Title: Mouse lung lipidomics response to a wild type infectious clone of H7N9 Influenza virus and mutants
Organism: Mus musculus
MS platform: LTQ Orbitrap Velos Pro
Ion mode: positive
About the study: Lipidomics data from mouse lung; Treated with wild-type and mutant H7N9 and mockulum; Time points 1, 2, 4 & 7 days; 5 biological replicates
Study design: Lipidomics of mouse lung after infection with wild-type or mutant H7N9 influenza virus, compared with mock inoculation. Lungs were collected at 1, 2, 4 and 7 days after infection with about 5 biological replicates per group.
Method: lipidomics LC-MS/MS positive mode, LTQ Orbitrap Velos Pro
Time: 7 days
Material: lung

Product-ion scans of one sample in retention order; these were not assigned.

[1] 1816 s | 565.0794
strong (>30%): 104.1064 215.1416 223.0507 271.2042 279.1129 335.1751 453.1201 509.1821
medium (5-30%): 159.0796 184.0729 213.1622 243.1738 297.1232 377.0900 397.0593
weak (<5%): 193.0405

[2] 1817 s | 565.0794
strong (>30%): 509.2105
medium (5-30%): 271.1780 279.1516 335.1748 370.9988 453.1285

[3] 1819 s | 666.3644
strong (>30%): 509.1823 621.3073
medium (5-30%): 271.2044 279.1132 335.1752 433.1516 453.1204 565.2452
weak (<5%): 223.0506

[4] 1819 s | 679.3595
strong (>30%): 661.4656
medium (5-30%): 238.1114 289.2278 291.3049 325.2563 326.3557 381.4668 463.4599 535.1890 549.4305 581.4601 592.2625 605.4337 621.5082 622.3577 646.5999 660.5124 662.4799

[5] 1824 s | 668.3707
strong (>30%): 623.3133
medium (5-30%): 510.1845 511.1888 567.2505 622.3110
weak (<5%): 279.1131 280.1172 434.1534 454.1234 455.1249

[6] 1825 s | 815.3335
strong (>30%): 116.9674 184.0722 195.0347
medium (5-30%): 185.0751

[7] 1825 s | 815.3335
strong (>30%): 194.9567 629.5745 630.5858
medium (5-30%): 184.0157 674.4902 675.4430 771.4177 796.7087 797.7125

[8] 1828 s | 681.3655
strong (>30%): 621.4116 622.4314
medium (5-30%): 382.2590 397.3270 496.5680 500.5739 519.5537 579.1006 593.5438 617.6259 618.7502 619.6038 625.3038 636.0718 636.8430 639.3307 662.5056 663.6224

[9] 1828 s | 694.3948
strong (>30%): 621.3005
medium (5-30%): 551.5763 622.3643 675.8408 676.6331
weak (<5%): 509.4973 596.4146 677.6690

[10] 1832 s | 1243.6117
strong (>30%): 621.3242 622.4164 623.4391
medium (5-30%): 377.1454 509.2616 565.4061 929.9858 1017.5386 1037.7981 1091.8956
weak (<5%): 434.1820 453.4201 918.6956 1001.4785 1157.7847

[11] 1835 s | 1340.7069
strong (>30%): 719.3981 720.4414
medium (5-30%): 712.4308 727.0995 858.6047 908.6039 1197.8920 1253.4680
weak (<5%): 615.3474 660.4480 1255.6501 1323.1549

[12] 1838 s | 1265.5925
strong (>30%): 643.3213 644.3253 645.3304

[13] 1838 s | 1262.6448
strong (>30%): 951.7125 952.3755
medium (5-30%): 808.7112 850.7198 887.6365 1118.9097 1158.6619 1176.8486 1177.5902 1202.5006 1206.6470 1244.6390
weak (<5%): 1195.1359

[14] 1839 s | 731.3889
strong (>30%): 184.0142 633.6445 713.6210
medium (5-30%): 185.0040 293.1930 364.3421 471.2436 546.5408 590.5183 615.7385 621.4562 644.4653 646.4835 671.3345 686.6071 712.7599 714.7167
weak (<5%): 368.3177

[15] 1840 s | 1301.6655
strong (>30%): 487.7022 604.3801 681.4303 805.5872 865.0052 899.3964 933.7982 963.5959 997.4812 1017.5842 1018.2284 1093.6501 1096.1472 1180.1666 1225.5653 1245.6649 1246.6685 1283.7854

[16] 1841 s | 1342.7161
strong (>30%): 722.3043 1257.6952 1266.3395
medium (5-30%): 532.4549 720.4707 721.4040 804.4796 858.7935 894.8121 1037.2927 1058.2758 1080.4938 1181.8103 1197.0820 1225.0151 1269.2437 1324.7627 1325.7307

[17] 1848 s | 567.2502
strong (>30%): 511.1890 567.2507
medium (5-30%): 215.1420 216.1448 217.1480 223.0504 224.0534 271.2038 272.2074 273.2106 279.1139 280.1167 281.1183 378.0929 379.0953 454.1231 455.1263 510.1847

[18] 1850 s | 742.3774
strong (>30%): 184.0722 369.1810 543.1873 599.2495 655.3117
medium (5-30%): 181.0243 231.0753 283.1085 313.1185 472.0548 487.1264 683.2239 684.2270
weak (<5%): 163.9604 242.2609 361.2972 409.1266 730.6232

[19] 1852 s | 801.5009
strong (>30%): 184.0723 337.2719 801.5015
medium (5-30%): 95.0851 155.0095 293.2246 311.2359 385.2716 573.4645 643.2895 647.4983
weak (<5%): 109.1009 121.1007 185.0761 727.4639

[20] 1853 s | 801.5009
strong (>30%): 337.2218 385.2557 783.5597
medium (5-30%): 184.0290 293.1570 311.1608 465.2775 473.2748 555.5882 573.6165 643.4276 647.6681 709.6014 727.4628 745.4127 782.8044 784.5490
weak (<5%): 741.3938

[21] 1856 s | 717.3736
strong (>30%): 619.5139 699.4905
medium (5-30%): 184.1362 369.3579 379.1491 393.3408 532.4635 561.9214 576.5648 585.3474 625.9409 643.5347 657.4249 659.4324 661.5646 681.3524 685.5529 700.3418

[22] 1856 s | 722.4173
strong (>30%): 100.1117
medium (5-30%): 101.1149 184.0721 623.3119

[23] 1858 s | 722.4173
strong (>30%): 622.3571 623.3664
medium (5-30%): 184.0634 537.4693 581.4470 621.3879 624.3594 659.6405 678.4288 704.5299 705.5122
weak (<5%): 579.4064 598.6115 664.5330

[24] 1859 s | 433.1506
strong (>30%): 320.9701 377.0742
medium (5-30%): 244.9898 279.0890 322.8841 415.3011
weak (<5%): 215.1024

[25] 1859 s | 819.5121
strong (>30%): 184.0721
medium (5-30%): 185.0755 311.2342 337.2725 385.2701

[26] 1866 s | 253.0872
strong (>30%): 195.0900 210.9718 235.1015
medium (5-30%): 165.1128 169.0880 175.0553 177.0761 193.0706 207.1534 217.1081
weak (<5%): 189.1391 210.1150

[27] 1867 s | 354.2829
strong (>30%): 103.0576 175.0605 337.2287
medium (5-30%): 336.2061

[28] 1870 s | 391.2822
strong (>30%): 113.0592 148.9812 279.1086
medium (5-30%): 166.9395 260.9950 373.3108

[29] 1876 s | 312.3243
strong (>30%): 267.1330 276.3283 294.1613 295.1664
medium (5-30%): 123.0705 183.2185 210.1666 234.2195 239.2860 240.1998 249.1516 250.1258 252.1866 253.2859 256.2443 269.3310 270.3267 284.2991

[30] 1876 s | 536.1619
strong (>30%): 149.0440 281.0496 299.0601 415.0343
medium (5-30%): 167.0544 221.0829 223.0622 239.0935 326.9633 341.0161 344.9743 359.0266
weak (<5%): 147.0649
